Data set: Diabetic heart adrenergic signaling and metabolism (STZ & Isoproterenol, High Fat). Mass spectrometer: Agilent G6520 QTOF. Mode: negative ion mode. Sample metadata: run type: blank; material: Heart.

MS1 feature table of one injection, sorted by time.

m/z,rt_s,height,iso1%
581.368,973,1.2e3,-
116.962,973,8.4e2,-
488.282,974,9.0e2,-
255.824,974,6.3e2,-
432.263,974,5.8e2,-
168.835,975,6.2e2,-
673.361,975,6.0e2,-
404.233,976,5.8e2,-
211.081,976,5.4e2,-
339.035,977,7.0e2,-
462.281,977,6.1e2,-
364.240,977,5.6e2,-
503.278,978,1.1e3,-
390.254,978,9.7e2,-
441.134,978,8.8e2,-
423.273,979,5.3e2,-
423.278,980,6.7e2,-
327.025,980,6.4e2,-
263.006,982,9.9e2,-
444.238,982,5.9e2,-
274.054,983,9.9e2,-
289.913,983,6.9e2,-
361.191,983,5.8e2,-
469.944,983,5.4e2,-
270.900,984,7.7e2,-
463.274,985,9.9e2,-
299.818,985,6.7e2,-
290.901,985,5.8e2,-
197.956,985,5.5e2,-
195.812,987,8.2e2,-
450.310,987,6.5e2,-
416.265,987,6.3e2,-
312.912,988,8.1e2,-
416.271,989,8.3e2,-
249.035,990,5.8e2,-
345.086,991,8.6e2,-
293.891,991,8.2e2,-
290.908,991,7.5e2,-
221.842,992,7.1e2,-
476.337,992,6.0e2,-
408.282,993,9.5e2,-
459.305,993,7.1e2,-
673.367,993,6.7e2,-
473.285,994,1.0e3,-
299.821,994,7.4e2,-
421.231,994,5.7e2,-
219.846,995,7.7e2,-
347.208,995,6.1e2,-
141.016,996,6.7e2,-
275.220,996,6.5e2,-
247.045,997,1.4e3,-
297.824,997,8.3e2,-
248.971,997,7.1e2,-
120.040,997,6.6e2,-
176.898,998,8.2e2,-
249.040,998,7.9e2,-
162.839,999,1.0e3,-
473.278,999,8.6e2,-
1010.005,999,7.5e2,-
327.019,999,6.3e2,-
176.981,999,5.6e2,-
444.249,1000,6.6e2,-
130.088,1000,5.4e2,-
255.823,1001,8.7e2,-
529.293,1001,5.7e2,-
476.329,1002,6.5e2,-
405.162,1002,6.2e2,-
134.892,1004,1.3e3,-
491.270,1004,6.1e2,-
448.277,1005,6.7e2,-
275.107,1005,6.3e2,-
418.242,1005,5.6e2,-
530.321,1006,6.5e2,-
515.287,1006,6.5e2,-
172.830,1006,6.5e2,-
294.890,1007,5.5e2,-
450.306,1008,6.2e2,-
365.890,1008,5.4e2,-
176.899,1009,1.0e3,-
293.895,1009,6.9e2,-
617.349,1009,5.7e2,-
345.091,1011,9.3e2,-
490.291,1011,5.4e2,-
365.226,1011,5.3e2,-
959.974,1012,1.3e3,-
327.022,1012,7.0e2,-
278.153,1012,5.6e2,-
257.823,1012,5.3e2,-
116.961,1013,1.0e3,-
501.268,1013,9.5e2,-
311.905,1014,6.6e2,-
312.907,1015,1.2e3,-
581.363,1015,1.0e3,-
297.826,1015,8.6e2,-
635.356,1015,8.1e2,-
637.355,1015,7.0e2,-
188.940,1015,6.8e2,-
957.236,1015,6.4e2,-
459.310,1016,6.9e2,-
257.820,1016,6.9e2,-
219.843,1017,7.1e2,-
339.033,1017,6.8e2,-
673.367,1017,5.8e2,-
247.045,1018,1.2e3,-
435.282,1018,1.1e3,-
270.900,1018,7.2e2,-
473.280,1019,8.9e2,-
132.870,1019,5.7e2,-
477.270,1020,6.8e2,-
673.355,1020,6.6e2,-
365.887,1020,5.9e2,-
504.300,1022,6.1e2,-
491.274,1022,5.8e2,-
637.343,1023,5.7e2,-
327.018,1024,1.0e3,-
263.007,1024,9.6e2,-
195.907,1024,7.3e2,-
431.280,1025,6.4e2,-
366.888,1026,1.1e3,-
274.884,1026,8.0e2,-
711.940,1026,7.1e2,-
463.274,1027,1.1e3,-
419.270,1027,5.5e2,-
488.287,1028,1.0e3,-
517.282,1028,5.9e2,-
513.293,1029,6.4e2,-
248.976,1029,5.9e2,-
116.962,1030,9.3e2,-
617.341,1030,5.4e2,-
312.906,1031,1.2e3,-
365.227,1031,5.6e2,-
259.923,1032,1.1e3,-
195.812,1032,8.6e2,-
199.804,1032,5.6e2,-
390.257,1033,8.5e2,-
132.868,1033,6.0e2,-
221.841,1034,6.1e2,-
242.961,1034,5.8e2,-
364.236,1034,5.7e2,-
211.931,1034,5.4e2,-
274.881,1035,9.0e2,-
459.304,1035,6.0e2,-
174.956,1036,1.2e3,-
581.368,1036,1.2e3,-
219.847,1036,7.6e2,-
235.923,1036,5.9e2,-
488.279,1037,8.2e2,-
327.022,1037,6.0e2,-
289.065,1037,5.9e2,-
469.946,1037,5.3e2,-
120.039,1038,6.3e2,-
505.281,1038,5.9e2,-
155.945,1039,1.0e3,-
275.220,1039,7.7e2,-
673.366,1041,7.3e2,-
450.305,1041,6.9e2,-
176.896,1042,9.5e2,-
530.315,1042,5.9e2,-
263.007,1043,8.3e2,-
138.942,1043,6.8e2,-
304.171,1043,5.4e2,-
274.051,1044,8.6e2,-
423.275,1044,7.6e2,-
248.974,1044,7.5e2,-
673.356,1045,5.9e2,-
488.286,1047,8.7e2,-
290.906,1047,8.4e2,-
339.033,1047,7.0e2,-
138.938,1047,5.8e2,-
209.935,1048,9.4e2,-
247.043,1049,1.2e3,-
491.268,1049,6.9e2,-
441.137,1049,5.5e2,-
476.333,1050,8.2e2,-
138.941,1050,7.1e2,-
432.266,1050,6.0e2,-
365.224,1050,5.9e2,-
211.932,1050,5.4e2,-
465.252,1051,5.8e2,-
789.988,1052,6.6e2,-
693.973,1053,7.9e2,-
257.820,1053,7.0e2,-
235.921,1053,6.8e2,-
515.287,1054,7.4e2,-
216.917,1054,6.7e2,-
294.893,1055,7.7e2,-
235.925,1055,5.8e2,-
475.296,1055,5.7e2,-
274.883,1057,1.0e3,-
195.811,1057,6.6e2,-
370.870,1057,6.2e2,-
490.289,1058,5.8e2,-
448.277,1059,6.7e2,-
270.900,1059,6.6e2,-
345.087,1060,7.3e2,-
278.154,1060,6.1e2,-
289.910,1063,1.1e3,-
419.277,1064,6.3e2,-
337.900,1064,5.8e2,-
176.045,1065,8.7e2,-
